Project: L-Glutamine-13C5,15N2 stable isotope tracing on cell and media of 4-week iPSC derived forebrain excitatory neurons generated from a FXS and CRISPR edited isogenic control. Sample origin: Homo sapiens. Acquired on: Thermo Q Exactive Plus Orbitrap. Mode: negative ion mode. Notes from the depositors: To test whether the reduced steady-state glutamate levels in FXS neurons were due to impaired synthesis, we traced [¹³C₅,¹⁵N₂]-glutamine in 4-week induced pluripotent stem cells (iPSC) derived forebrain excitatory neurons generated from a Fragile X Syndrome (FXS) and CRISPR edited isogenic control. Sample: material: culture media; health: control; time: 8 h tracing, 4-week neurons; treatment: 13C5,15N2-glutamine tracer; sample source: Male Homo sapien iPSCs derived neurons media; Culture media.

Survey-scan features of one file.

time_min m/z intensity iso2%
12.50 131.035 1.4e6 -
12.50 148.051 1.4e6 -
12.50 122.035 1.3e6 -
12.50 136.051 1.1e6 -
12.50 134.035 1.0e6 -
12.50 163.061 1.0e6 -
12.50 118.040 1.0e6 -
12.50 121.051 9.8e5 -
12.50 133.051 9.5e5 -
12.50 157.051 9.3e5 -
12.50 120.056 8.8e5 -
12.50 159.067 8.7e5 -
12.50 342.044 8.5e5 -
12.50 105.045 8.3e5 -
12.50 171.067 8.3e5 -
12.62 145.097 2.2e6 -
12.67 96.968 1.4e6 -
12.69 94.979 4.8e6 -
12.88 106.040 2.7e6 -
12.96 106.040 5.2e6 -
13.05 173.104 3.9e6 -
13.08 94.979 4.8e6 -
13.10 106.040 8.9e6 2
13.10 107.035 3.8e6 -
13.10 109.040 2.9e6 -
13.10 83.024 2.5e6 -
13.10 145.051 2.0e6 5
13.10 132.056 1.8e6 -
13.10 172.957 1.7e6 -
13.10 91.029 1.5e6 -
13.10 122.035 1.4e6 -
13.10 131.035 1.4e6 -
13.10 148.051 1.3e6 -
13.10 136.051 1.2e6 -
13.10 92.024 1.2e6 -
13.10 134.035 1.0e6 -
13.10 163.062 9.0e5 -
13.10 120.056 8.7e5 -
13.10 118.040 8.4e5 -
13.10 157.051 8.1e5 -
13.20 94.979 4.6e6 -
13.20 194.905 8.3e5 -
13.32 107.035 7.1e6 -
13.32 109.040 4.3e6 -
13.32 145.051 3.3e6 6
13.32 83.024 3.0e6 -
13.32 91.029 2.4e6 -
13.32 148.051 2.0e6 -
13.32 122.035 2.0e6 -
13.32 136.051 1.8e6 -
13.32 134.035 1.8e6 -
13.32 92.024 1.6e6 -
13.32 118.040 1.6e6 -
13.32 133.051 1.5e6 -
13.32 163.062 1.5e6 -
13.32 120.056 1.5e6 -
13.32 130.040 1.5e6 -
13.32 105.045 1.4e6 -
13.32 159.067 1.3e6 -
13.32 175.062 1.2e6 -
13.32 90.008 1.1e6 -
13.32 82.028 1.1e6 -
13.32 150.066 1.0e6 -
13.32 147.067 1.0e6 -
13.32 124.051 9.8e5 -
13.32 186.078 9.5e5 -
13.32 95.024 9.2e5 -
13.32 189.078 9.1e5 -
13.32 123.055 9.0e5 -
13.32 108.019 8.6e5 -
13.32 187.062 8.6e5 -
13.32 93.008 8.4e5 -
13.32 149.046 8.2e5 -
13.34 106.040 1.4e7 2
13.34 132.056 3.8e6 -
13.34 131.035 2.5e6 -
13.34 157.051 1.6e6 -
13.34 121.051 1.6e6 -
13.34 171.067 1.5e6 -
13.34 162.066 9.9e5 -
13.49 96.968 1.1e6 -
13.58 107.035 8.4e6 -
13.58 145.051 3.9e6 -
13.58 131.035 2.8e6 -
13.58 91.029 2.8e6 -
13.58 148.051 2.5e6 -
13.58 136.051 2.1e6 -
13.58 118.040 1.9e6 -
13.58 121.051 1.8e6 -
13.58 157.051 1.7e6 -
13.58 130.040 1.6e6 -
13.58 133.051 1.6e6 -
13.58 159.067 1.5e6 -
13.58 175.062 1.4e6 -
13.58 90.008 1.3e6 -
13.58 107.024 1.3e6 -
13.58 108.019 1.2e6 -
13.58 93.008 1.2e6 -
13.58 147.067 1.1e6 -
13.58 186.078 1.0e6 -
13.58 189.078 1.0e6 -
13.58 119.024 9.5e5 -
13.58 160.051 9.5e5 -
13.58 173.046 8.4e5 -
13.58 146.035 8.2e5 -
13.58 177.077 8.2e5 -
13.58 161.046 8.1e5 -
13.68 106.040 1.5e7 -
13.68 83.024 4.0e6 -
13.68 91.029 2.8e6 -
13.68 92.024 1.9e6 -
13.68 81.044 1.1e6 -
13.68 110.035 1.0e6 -
13.68 82.040 8.7e5 -
13.68 137.035 8.1e5 -
13.87 106.040 1.6e7 -
13.90 82.028 1.7e6 -
13.95 187.062 9.5e5 -
13.97 109.040 5.6e6 -
13.97 132.056 4.3e6 -
13.97 91.029 2.9e6 -
13.97 122.035 2.7e6 -
13.97 134.035 2.1e6 -
13.97 136.051 2.1e6 -
13.97 163.062 1.9e6 7
13.97 120.056 1.8e6 -
13.97 105.045 1.6e6 60
13.97 171.067 1.5e6 -
13.97 121.040 1.3e6 -
13.97 150.066 1.2e6 -
13.97 124.051 1.1e6 -
13.97 162.066 1.1e6 -
13.97 123.055 1.1e6 -
13.97 149.046 9.4e5 -
13.97 125.035 8.6e5 -
13.97 172.062 8.5e5 -
14.02 95.024 1.0e6 -
14.16 106.040 1.0e7 -
14.16 136.051 1.4e6 -
14.46 106.040 9.4e6 2
14.46 107.035 4.8e6 -
14.46 145.051 2.3e6 -
14.46 122.035 1.6e6 -
14.46 131.035 1.5e6 23
14.46 148.051 1.5e6 -
14.46 136.051 1.4e6 -
14.46 134.035 1.3e6 -
14.46 92.024 1.1e6 -
14.46 121.051 1.1e6 -
14.46 163.062 1.0e6 -
14.46 107.024 9.5e5 -
14.46 157.051 8.6e5 -
14.53 94.979 4.1e6 -
15.16 132.056 1.6e6 -
15.38 91.029 8.1e5 -
15.79 94.979 4.1e6 -
15.81 106.040 2.1e7 2
15.81 83.024 6.7e6 -
15.81 145.051 4.7e6 6
15.81 122.035 4.0e6 -
15.81 91.029 3.6e6 -
15.81 131.035 3.3e6 -
15.81 136.051 3.0e6 -
15.81 134.035 3.0e6 5
15.81 92.024 2.4e6 -
15.81 107.024 2.1e6 -
15.81 105.045 2.0e6 -
15.81 98.023 1.8e6 -
15.81 175.062 1.7e6 -
15.81 90.008 1.7e6 -
15.81 108.019 1.7e6 -
15.81 93.008 1.7e6 -
15.81 95.024 1.6e6 -
15.81 110.035 1.5e6 -
15.81 125.035 1.5e6 -
15.81 189.078 1.4e6 -
15.81 137.035 1.3e6 -
15.81 162.066 1.2e6 -
15.81 149.046 1.2e6 -
15.81 119.024 1.2e6 -
15.81 160.051 1.2e6 -
15.81 111.019 1.1e6 -
15.81 161.046 1.1e6 -
15.81 173.046 1.1e6 -
15.81 94.003 1.1e6 -
15.81 146.035 1.1e6 -
15.81 164.046 9.6e5 -
15.81 152.046 9.3e5 -
15.81 133.040 9.3e5 -
15.81 150.030 8.8e5 -
15.81 116.024 8.8e5 -
15.81 123.019 8.5e5 -
15.81 139.050 8.2e5 -
15.84 107.035 8.5e6 -
15.84 163.062 2.3e6 -
15.84 118.040 2.0e6 -
15.84 130.040 1.8e6 -
15.84 157.051 1.7e6 -
15.84 159.067 1.6e6 -
15.84 171.067 1.5e6 -
15.84 187.062 1.1e6 -
15.84 202.073 9.8e5 -
15.84 177.077 9.0e5 -
15.84 172.062 8.5e5 -
15.93 106.040 1.6e7 -
15.96 136.051 2.2e6 -
16.01 106.040 9.6e6 -
16.18 136.051 1.1e6 -
16.25 194.905 2.2e6 -
16.37 91.029 2.6e6 -
